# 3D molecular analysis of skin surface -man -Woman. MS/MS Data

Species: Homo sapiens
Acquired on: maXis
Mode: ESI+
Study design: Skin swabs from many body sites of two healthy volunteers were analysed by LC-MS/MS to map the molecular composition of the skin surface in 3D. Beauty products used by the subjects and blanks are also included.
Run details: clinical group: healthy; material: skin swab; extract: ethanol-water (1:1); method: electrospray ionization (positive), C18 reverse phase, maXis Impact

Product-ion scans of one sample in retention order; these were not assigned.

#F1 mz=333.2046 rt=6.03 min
Mz = [155.0994,149.0639,271.1277,123.0808,203.1786,154.1490,231.1062,125.0917,190.9779,230.1601,197.0129,331.1986,81.0362,135.0552,331.2638,259.2366,165.0528,213.0379,263.1965,275.0187,315.1852,328.0980]
height = [999,967,951,854,854,790,757,741,741,741,709,661,628,596,580,564,548,548,548,548,548,532]

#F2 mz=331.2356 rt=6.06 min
Mz = [271.2030,213.2701,311.3087,104.0624,203.1415,107.9662,315.2225,179.1043,272.2081,329.1748,105.0291,209.1108,246.8826,293.2130,329.2018,291.1377,271.2979,262.1994]
height = [999,172,155,152,142,138,132,128,125,122,118,115,105,88,81,64,57,40]

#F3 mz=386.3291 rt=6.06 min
Mz = [176.1149,201.1436,319.1287,365.6996,287.1609,273.1040,367.2351,227.1262,181.8879,270.2466,290.1367,329.2451,380.1859,253.1611,384.3498,280.2982,311.1120,187.0620,322.2939,366.1603,349.2407,366.3698]
height = [999,999,978,978,958,917,917,876,835,815,815,795,775,754,754,734,734,693,693,693,632,612]

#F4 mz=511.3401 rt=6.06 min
Mz = [267.1531,509.3321,446.3151,508.2768,509.2212,477.3643,490.9404,509.1792,435.7028,461.1192,505.2077,501.7628,213.1161,336.2888,227.1892,347.2165,507.7564,107.0891,358.1833,387.1874,132.0991,324.2299]
height = [999,910,718,679,679,666,666,653,628,628,628,602,576,564,538,538,538,512,512,500,487,487]

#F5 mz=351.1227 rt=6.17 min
Mz = [351.1190,331.3082,315.2402,324.1224,205.1834,233.0800,235.0990,295.2170,345.1612,342.2535,182.0490,319.2888,241.0815,265.2053,307.3321,346.1270]
height = [999,173,170,160,143,137,133,130,127,123,120,113,80,80,80,53]

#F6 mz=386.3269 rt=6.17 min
Mz = [386.3245,304.1685,259.0761,273.1468,316.1809,377.7024,253.8932,255.2366,371.2509,231.1363,384.3537,245.0789,311.2034,369.2365,189.1147,341.3005,208.0214,290.1401,371.1858,370.2316,371.1590]
height = [999,299,222,218,218,201,192,166,166,162,162,154,154,137,124,111,98,98,85,81,77]

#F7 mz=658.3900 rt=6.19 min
Mz = [658.3837,655.9043,227.2031,656.3741,547.9075,555.7530,638.3767,638.0348,624.5675,245.1439,632.3763,371.1629,467.3161,391.2995,204.1840,316.3132,187.1083,421.2874,655.3395,225.1181,269.1615,315.1838]
height = [999,436,381,342,220,216,212,200,193,185,185,181,181,177,173,173,169,169,169,165,165,165]

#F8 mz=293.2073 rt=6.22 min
Mz = [293.2072,291.1956,226.1410,255.1989,211.0962,101.9477,186.9889,275.1973,260.2121,207.0785]
height = [999,559,341,329,261,254,230,199,155,74]

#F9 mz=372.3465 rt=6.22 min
Mz = [372.3436,129.0925,358.4290,316.2099,370.3473,249.2217,123.1141,306.3148,336.3335,230.1091,364.2100,321.9196,370.2439,295.2348,335.1554,336.3042,337.3270,291.0060]
height = [999,574,553,478,478,457,446,425,425,393,393,319,308,234,213,191,149,64]

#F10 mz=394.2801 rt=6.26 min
Mz = [328.1447,288.6978,355.1533,305.2283,377.2926,217.2064,377.2505,265.1179,357.2010,261.0727,192.1817,356.1597,283.1849,357.2687,373.1672,359.2088,235.1285,371.6616,353.2845,379.3056,163.1531,357.1333]
height = [999,931,931,846,745,728,728,711,694,677,660,660,626,626,626,609,593,576,559,542,525,525]

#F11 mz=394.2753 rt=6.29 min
Mz = [355.1464,356.1460,263.1283,272.2263,375.7320,349.2368,355.1760,356.1680,350.2828,353.2767,238.9629,135.1151,209.1164,392.2091,328.1841,279.0366,261.1111,334.1568,277.7846,392.3116,356.7494,356.9186]
height = [999,485,359,338,338,310,302,295,274,260,253,239,239,232,225,211,204,197,155,134,113,98]

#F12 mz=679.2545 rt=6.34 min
Mz = [337.1036,365.1347,338.1071,197.0046,509.2788,337.2097,365.2322,676.8115,224.1071,261.1360,335.2207,341.6577,473.3511,495.1618,261.1856,375.1928,492.3048,292.0150,337.2353,563.3195,300.7180,307.2558]
height = [999,420,360,198,185,178,178,175,168,165,158,158,158,151,148,148,145,131,131,131,128,128]

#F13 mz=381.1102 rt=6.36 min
Mz = [381.1148,318.6664,336.3249,268.1628,379.2422,282.1137,157.9553,260.1470,322.2971,365.2769,158.9675,169.8999,110.0608,365.1437,261.1978,326.1642,188.1932,363.7644,363.8404,370.2771]
height = [999,486,440,412,412,358,348,339,339,321,275,275,220,220,156,147,137,119,110,110]

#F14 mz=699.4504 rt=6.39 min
Mz = [697.4404,173.0589,353.2469,431.2810,355.1423,439.2412,447.2994,484.5227,97.0362,270.0731,163.0728,393.1953,435.2250,696.3992,121.0641,387.2270,210.7747,333.1498,697.3776,123.0806,357.1443,201.1464]
height = [999,982,933,849,832,799,766,749,732,732,716,716,716,716,666,666,649,632,616,600,600,566]

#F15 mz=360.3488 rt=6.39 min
Mz = [163.0745,360.3451,316.1560,358.3376,358.3829,203.1386,105.0290,193.0683,247.1703,283.2550,341.2195,358.1870,342.3417,358.3113,249.1865,334.1277,342.2975,261.1176,343.1487,164.0746,325.3310,355.1385]
height = [999,953,532,467,467,394,367,358,358,339,330,330,321,321,312,312,312,302,302,293,293,293]

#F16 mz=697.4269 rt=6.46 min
Mz = [399.1708,697.4252,695.4094,693.9211,229.0408,225.1557,468.2797,581.3690,693.4179,483.3577,528.2761,694.4052,372.1677,401.1918,343.1462,428.0956,163.0688,241.1338,695.3268,353.2279,399.2288,105.0698]
height = [999,506,450,401,380,373,366,331,331,324,317,317,310,310,295,295,289,289,289,281,281,274]

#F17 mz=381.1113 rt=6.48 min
Mz = [381.1057,379.2463,239.0739,345.2463,311.8709,297.9937,312.7221,341.3300,200.1485,343.0826,297.2383,329.2236,322.3191,379.2048,94.0210]
height = [999,355,283,250,239,222,222,222,200,200,194,178,155,155,33]

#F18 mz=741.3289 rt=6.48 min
Mz = [399.1768,400.1824,142.9354,401.1738,365.1398,366.1338,739.3030,569.2202,402.1761,463.1132,738.4193,270.1845,293.1483,351.4351,223.8596,361.1277,738.4572,203.0593,323.6855,395.2267,401.7108,572.7635]
height = [999,246,123,113,72,51,46,45,42,41,41,39,39,39,37,37,36,35,35,35,35,35]

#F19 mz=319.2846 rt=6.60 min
Mz = [317.2088,209.1485,151.0944,221.1136,317.3361,317.1482,247.7531,319.2856,304.2418,245.2376,317.1730]
height = [999,709,666,652,622,608,579,478,449,391,304]

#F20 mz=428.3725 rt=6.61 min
Mz = [428.3707,317.2191,207.2358,352.1895,415.9936,125.0984,290.1235,411.8026,219.1204,309.2795,384.3464,310.2740,393.1643,330.1490,376.2807,342.2576,426.3545,150.1254,327.2298,369.3211,411.3302,161.1434]
height = [999,184,169,169,159,153,150,150,147,144,144,138,138,132,132,129,120,116,110,110,110,101]

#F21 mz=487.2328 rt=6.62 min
Mz = [487.2336,142.9398,445.2195,442.1925,228.2050,395.7304,453.7782,218.9941,145.0121,339.1548,453.2677,456.8351,456.9500,438.2170,294.0870,305.7161,419.1871,398.2884,403.1772,131.9737,246.2364,297.1944]
height = [999,86,86,71,53,53,49,47,46,46,46,45,45,44,41,41,41,40,40,39,39,39]

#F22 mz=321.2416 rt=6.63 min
Mz = [321.2423,281.1995,319.2292,279.1905,319.1545,303.2294,249.0428,230.9312]
height = [999,254,248,211,190,164,153,32]

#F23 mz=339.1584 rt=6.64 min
Mz = [339.1557,337.0995,142.9381,337.2268,221.1143,129.1353,173.0199,157.0888,296.3024,263.2773,175.8141,235.1297,263.2547,322.2443,125.0561,289.2427,269.8577,276.8570,283.2454,312.1067,239.1603,333.0594]
height = [999,328,172,161,148,115,109,100,98,96,91,87,85,85,82,80,72,72,72,72,70,70]

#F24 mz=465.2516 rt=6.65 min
Mz = [385.2938,386.2945,463.3075,339.1568,463.2571,384.3853,107.0830,176.0886,390.0959,413.3024,120.0829,177.0858,351.2115,380.9357,262.0257,275.1705,463.2164,279.1568,347.7957,372.7831,387.2985,463.3570]
height = [999,435,345,282,251,200,196,188,168,168,165,161,161,161,153,153,153,149,149,145,145,137]

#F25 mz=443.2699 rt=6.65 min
Mz = [363.3108,227.2075,363.3819,408.3242,177.1070,283.2514,245.9893,441.2924,261.1887,161.1333,195.1252,229.1889,357.2050,364.3577,308.2416,365.3157,333.2011,364.2962,443.2702,329.2058,435.2505,363.1998]
height = [999,327,327,309,297,297,291,285,280,274,262,262,262,244,238,238,232,232,220,214,208,202]

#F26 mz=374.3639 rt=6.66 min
Mz = [374.3629,338.3472,364.7073,223.1575,235.2061,172.1361,100.1210,227.0605,308.2524,179.1045,357.3489,369.9371,201.1862,339.2888,339.3217,356.3510,371.3319,297.2247,298.7709,290.9478]
height = [999,267,252,222,202,197,192,192,187,172,172,166,161,156,151,146,96,50,50,30]

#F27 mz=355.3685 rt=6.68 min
Mz = [355.3658,324.3232,335.7231,245.1654,263.2251,95.0815,220.0756,338.3383,269.8506,109.0983,353.3534,313.2993,120.9611,225.1059,315.1869,309.3275,187.1707,329.1113,320.8197,352.1440,297.2722,316.1736]
height = [999,292,133,131,111,108,108,108,106,103,103,101,93,91,91,86,83,83,78,78,75,75]

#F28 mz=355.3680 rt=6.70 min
Mz = [355.3658,225.1004,243.1507,264.2731,102.0501,324.3199,135.0830,112.0790,265.1085,173.1483,338.3448,314.2838,331.3008,332.3118,324.3559,325.3209,324.2842,343.2195,232.0787,245.1255,231.1730,313.2866]
height = [999,353,335,329,294,294,288,282,270,264,264,259,259,247,241,241,229,223,212,212,200,194]

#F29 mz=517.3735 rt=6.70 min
Mz = [517.3666,245.1452,340.2172,246.1331,514.9631,515.2658,485.2775,481.3351,515.3472,407.1349,497.3700,515.3044,340.2988,233.1108,311.2565,432.2331,228.1266,228.7583,303.2360,237.1026,352.8138,514.3716]
height = [999,216,202,195,195,184,181,170,170,166,159,159,156,149,149,149,145,145,145,142,138,135]

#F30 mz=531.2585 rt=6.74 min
Mz = [531.2586,451.3638,529.3600,529.6276,364.2932,473.9791,259.0733,478.2656,487.8764,511.3109,528.3367,448.7452,457.3408,313.1696,363.2568,319.2074,493.3430,133.0871,527.9648,427.2857,527.1479,123.0808]
height = [999,682,331,311,282,262,237,228,228,228,228,223,223,218,218,213,208,203,203,198,198,193]

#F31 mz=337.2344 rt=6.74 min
Mz = [268.2743,215.9061,207.1298,207.0948,320.3677,316.6911,215.1318,335.2462,295.2242,298.1692,161.1384,179.1072,95.0836,335.2206,241.0262,281.2258,125.1007,237.1423,153.1523,191.0660,319.2536,261.2338]
height = [999,928,892,838,821,731,714,696,678,642,624,607,589,571,535,535,500,500,482,482,482,428]

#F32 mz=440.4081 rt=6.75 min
Mz = [440.4064,283.2578,284.2646,239.1757,255.2368,149.0932,166.0336,275.1475,183.1681,111.0489,337.2169,438.3997,229.1227,171.0645,433.3302,395.6902,221.1225,392.1783,438.3247,102.0863,276.9100,356.1450]
height = [999,414,337,292,276,270,265,265,254,237,237,226,221,204,204,193,182,182,182,177,177,177]

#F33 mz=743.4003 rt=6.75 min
Mz = [483.3694,725.3706,484.3698,555.2984,476.8868,97.0657,459.2070,679.4598,289.0938,573.2977,250.1492,521.0831,101.0993,551.3002,644.4059,335.1805,379.1509,317.2085,325.3603,554.8013,592.1166,239.2434]
height = [999,425,298,238,230,221,217,213,208,196,191,187,183,183,179,174,174,170,170,170,170,166]

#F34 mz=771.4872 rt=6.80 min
Mz = [771.4958,420.8960,563.7403,769.4498,749.4082,267.1477,419.2153,390.1946,617.3669,186.0782,554.1597,242.7754,739.0536,191.0717,253.1331,277.2117,455.3386,637.3623,767.7283,421.4883,657.4059,177.0595]
height = [999,476,476,421,398,367,367,359,343,328,328,320,312,304,304,304,304,304,304,289,289,281]

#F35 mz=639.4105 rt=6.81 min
Mz = [639.4018,553.2943,561.3958,562.4142,597.1793,191.1432,125.1319,366.1344,554.3096,109.1007,199.0901,458.6616,346.2092,519.4083,112.0507,355.1469,155.0674,257.1421,338.1023,496.2389,142.0576,379.1396]
height = [999,204,200,146,130,118,108,108,104,102,98,98,96,94,92,92,90,90,90,90,88,86]

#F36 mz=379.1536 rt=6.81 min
Mz = [379.1510,363.3129,158.8200,356.9608,269.1391,329.9360,341.2129,377.3126,171.0230,229.8495,310.2987,349.2043,236.1290,321.6874,271.2296,180.1610,308.9889,325.1021,367.1901,273.2098,377.1888,320.3680]
height = [999,108,74,74,72,70,70,69,67,67,67,67,66,66,64,63,63,60,58,56,53,52]

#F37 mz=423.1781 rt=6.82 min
Mz = [423.1733,279.2336,263.2388,421.2309,311.2110,359.2773,364.1605,380.1479,232.9043,389.2122,298.0079,392.1471,421.2963,420.2796,385.1783,385.2369,288.9215,245.1474,371.2325,226.1080,337.2209,417.9977]
height = [999,104,95,95,84,82,71,69,67,65,63,63,63,61,60,58,50,48,48,45,32,24]

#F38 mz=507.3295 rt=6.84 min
Mz = [507.3293,421.2188,505.2914,422.2222,127.0338,279.2042,119.0862,155.0723,484.9400,436.2979,475.8053,297.2593,216.8754,199.0886,287.1379,358.1915,459.9967,483.3722,171.0985,188.0982,459.9113,437.7251]
height = [999,127,88,84,80,80,79,79,79,76,76,74,71,68,68,68,68,68,66,63,63,61]

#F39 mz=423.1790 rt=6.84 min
Mz = [423.1784,420.2808,347.0466,341.2128,420.2306,395.2906,407.3117,256.1122,261.2146,324.3094,280.2155,369.7766,421.2802,421.2716,306.2101,421.1532,105.0293,421.2185,385.1665,235.1086,383.2159,384.1516]
height = [999,235,197,169,169,152,152,149,149,149,138,135,135,131,128,124,118,104,90,86,86,86]

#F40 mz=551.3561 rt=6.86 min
Mz = [551.3550,549.3398,271.1512,232.1396,142.0601,188.0656,243.1262,331.1775,338.1941,155.0650,207.0185,325.2747,475.2243,144.0717,200.0955,217.2040,400.7191,465.2483,473.3604,363.0791,467.3130,549.4044]
height = [999,407,209,192,178,175,175,175,168,161,161,151,148,141,141,138,135,135,131,128,124,121]

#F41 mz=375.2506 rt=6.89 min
Mz = [375.2519,335.7346,258.9707,373.3405,261.1212,261.1783,265.1375,217.1097,247.8282,289.1987,293.2201,124.0587,356.2577,283.0076,204.0761,209.0247,263.9915,319.2144,265.2315,106.0741]
height = [999,300,260,254,248,231,219,214,214,208,208,185,185,179,167,162,139,133,81,35]

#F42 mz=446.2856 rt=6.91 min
Mz = [446.2827,443.3359,444.3303,377.2385,356.3589,149.0518,362.7256,426.2122,444.2710,426.3560,227.1293,425.3374,429.2666,239.1509,249.1490,435.3036,443.2021,316.6909,266.1657,435.7819,440.7403,243.1504]
height = [999,189,171,128,122,119,117,115,106,103,101,101,101,99,99,97,95,92,88,88,88,85]

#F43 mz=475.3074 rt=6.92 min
Mz = [475.3076,251.8329,473.3378,137.1449,288.9718,243.1473,473.0215,166.0848,295.1419,232.1300,473.2720,271.2292,363.1844,444.2740,297.2257,186.0019,347.1685,382.2574,313.2539,436.2807,367.7351,316.2306]
height = [999,247,247,243,235,218,206,202,198,190,190,186,186,186,182,178,178,178,174,174,170,166]

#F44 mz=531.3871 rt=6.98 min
Mz = [531.3896,240.1377,290.1650,381.3138,317.1278,428.9878,512.4291,498.3349,129.9785,328.1459,246.1461,137.1337,497.2913,512.3210,125.0965,414.3645,482.9270,121.0537,347.2958,347.1660,471.3019,479.1684]
height = [999,79,74,71,61,61,61,59,58,58,57,56,55,55,53,53,53,48,48,47,47,47]

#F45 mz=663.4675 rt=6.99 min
Mz = [663.4661,154.0902,573.3374,437.2390,325.1530,223.1433,250.1846,226.9562,263.1877,284.1547,166.0700,615.3570,617.5115,527.6522,259.1509,367.2862,489.3033,614.3502,323.2249,359.1950,660.3945,457.3250]
height = [999,78,75,69,65,63,63,61,59,55,54,53,53,52,49,49,49,48,47,47,47,46]

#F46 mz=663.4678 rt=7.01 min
Mz = [663.4650,337.0969,553.9992,563.9753,659.8818,486.3251,649.4128,350.7711,351.1962,419.2470,351.2335,661.3756,642.0375,395.1356,661.6469,289.1746,388.9562,441.3587,307.2343,459.1936,646.1341,381.1334]
height = [999,170,129,111,111,109,109,107,102,102,100,96,92,89,89,87,85,85,81,81,81,79]

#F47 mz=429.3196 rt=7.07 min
Mz = [429.3174,386.1798,157.8161,195.1268,145.0962,259.0548,355.7594,411.3436,375.7570,367.2940,113.0952,265.2486,427.2788,302.1841,409.3961,348.8369,320.7286,329.1780,290.2397,361.2275,411.1014,89.8952]
height = [999,38,35,32,31,31,31,31,30,29,29,28,27,26,26,25,23,23,22,22,22,21]

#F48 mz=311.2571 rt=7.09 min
Mz = [311.2554,309.2062,277.1627,167.1028,235.2435,219.2065,266.0564,309.1374,158.9784,197.9422,103.0602,236.1877,294.2445,241.8681,257.9476,309.1750,183.1983,203.0459]
height = [999,284,257,175,161,154,154,150,144,123,120,120,106,103,92,79,75,72]

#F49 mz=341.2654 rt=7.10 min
Mz = [341.2649,163.0720,105.0308,296.2858,339.4177,206.1831,211.1223,251.7735,339.3407,304.2735,246.0740,220.1384,227.1989,339.0878,339.3114,140.0578,321.2059,297.8879,167.9139,201.1668,294.3157,166.9276]
height = [999,125,73,68,64,61,61,57,55,54,51,46,44,44,44,43,43,40,39,39,39,36]

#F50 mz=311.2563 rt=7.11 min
Mz = [311.2533,309.2065,230.0519,262.1744,93.0703,261.2567,167.1411,300.1733,292.2331,293.2520,124.1122,209.1632,256.2940,260.7711,188.1202,275.7690,222.2698]
height = [999,379,255,237,228,219,196,187,182,178,169,169,160,160,141,119,50]

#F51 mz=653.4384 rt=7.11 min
Mz = [325.2005,653.4390,326.2070,327.2061,211.1657,441.2054,488.3653,351.1152,353.2405,613.0231,305.1873,341.2832,519.1722,276.1426,324.8906,353.0797,651.3069,651.4612,312.2444,637.3976,383.1829,633.4394]
height = [999,955,624,544,490,419,419,410,410,410,401,401,401,392,392,375,375,375,357,357,339,339]

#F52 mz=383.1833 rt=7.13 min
Mz = [383.1791,283.1618,229.1438,241.0757,346.4090,273.1735,271.1836,335.2535,324.3344,249.9164,381.3051,325.1881,366.1990,377.7262,341.2054,381.2312,150.1791,342.2172,368.2663,227.1236,271.7214,381.3323]
height = [999,131,121,119,114,111,109,109,106,101,101,99,96,94,92,89,87,77,72,69,69,69]

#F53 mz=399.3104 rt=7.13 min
Mz = [399.3060,311.2967,281.2537,311.2390,381.7522,369.9565,268.2385,112.0538,397.2875,192.9664,233.1168,302.1140,129.1331,285.1379,225.0467,339.2633,294.2198,324.3201,382.2657,373.0870,397.2478,397.3351]
height = [999,143,80,77,77,75,72,67,64,63,61,58,57,55,54,54,50,48,47,42,42,42]

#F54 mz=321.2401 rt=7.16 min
Mz = [321.2377,275.1774,160.9794,291.1825,158.9630,267.1640,273.1769,207.1271,303.7874,145.0863,303.2149,171.1089,189.1972,130.9945,282.8070,261.1729,266.1856,279.7203,274.9992,319.2230,264.2376,264.1664]
height = [999,122,115,104,102,98,93,91,89,87,87,85,85,83,83,80,80,72,70,67,65,63]

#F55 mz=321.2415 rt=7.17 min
Mz = [321.2380,319.1836,233.0073,275.1960,87.9822,279.1734,304.1619,249.1209,279.1435,191.1403,77.0829]
height = [999,281,241,241,206,191,171,166,105,65,30]

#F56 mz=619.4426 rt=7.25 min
Mz = [619.4389,617.4035,335.2354,616.2892,355.2989,521.3197,298.1831,519.5897,520.3794,253.1299,394.1518,283.2557,298.1350,363.2191,439.3048,560.4182,617.1888,507.3449,147.0371,182.9770,535.3231,215.1086]
height = [999,133,127,117,107,100,98,98,98,92,92,88,84,84,82,82,82,80,78,78,76,74]

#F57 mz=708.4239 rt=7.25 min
Mz = [705.4195,708.4250,705.4611,365.1415,436.2397,628.1351,366.1397,705.9581,121.1016,599.9452,363.1129,548.2904,291.0568,443.3481,589.1905,255.2306,334.1649,461.2816,704.3803,706.3986,211.0122,701.3726]
height = [999,761,706,568,523,495,458,449,440,440,422,422,413,403,394,385,385,385,385,385,376,376]

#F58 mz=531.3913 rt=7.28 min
Mz = [531.3837,529.3570,352.0779,189.1672,285.1740,200.9494,177.8656,365.1488,493.3127,216.1141,173.1301,265.1930,329.2098,479.8127,186.0430,193.1518,213.1747,337.1114,314.2205,247.1304,277.1853,340.2120]
height = [999,140,88,71,68,66,62,62,62,60,59,58,58,58,55,55,55,55,54,52,52,52]

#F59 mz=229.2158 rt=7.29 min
Mz = [229.2138,210.1254,195.1876,187.0081,105.0702,213.8379,157.1539,186.0512,157.1190,146.1336,191.1819,193.1796,111.1225,139.1055,195.0764,111.0763]
height = [999,206,166,156,153,153,143,143,140,137,130,120,113,113,97,40]

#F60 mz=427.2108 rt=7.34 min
Mz = [427.2092,391.3004,425.1848,142.9337,178.8092,207.2103,389.2635,150.8924,369.2222,219.1708,386.1870,353.7906,362.3323,353.1956,343.2272,425.2921,246.8614,280.1358,191.1076,391.2452,425.2006,232.7465]
height = [999,145,137,131,121,118,118,107,107,104,104,102,99,94,91,91,88,88,86,86,80,46]

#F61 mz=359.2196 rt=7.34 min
Mz = [359.2177,205.1412,318.2626,216.1434,261.0251,217.1423,357.2995,292.2841,122.1003,279.1439,120.9988,356.3371]
height = [999,220,220,188,178,174,174,160,155,117,75,47]

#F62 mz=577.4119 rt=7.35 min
Mz = [575.4105,398.3448,397.3419,303.1786,415.3693,379.3530,271.0594,165.1579,495.3534,121.0995,379.3181,129.9034,273.1771,389.2714,253.1966,499.3744,157.0940,285.1693,325.1418,154.0282,199.1365,539.1849]
height = [999,653,308,270,249,245,228,223,219,215,207,202,202,202,194,185,177,177,177,173,173,173]

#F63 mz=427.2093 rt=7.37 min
Mz = [427.2040,403.8054,279.2940,142.9429,382.3328,285.1723,381.3138,425.3556,201.1868,425.2211,385.1545,386.1537,425.2975,383.3337,277.1759,331.2141,408.2169,271.1548,412.3372,355.7143,421.2440,361.2501]
height = [999,439,401,386,386,356,356,356,340,340,333,333,325,265,257,257,257,250,242,212,204,174]
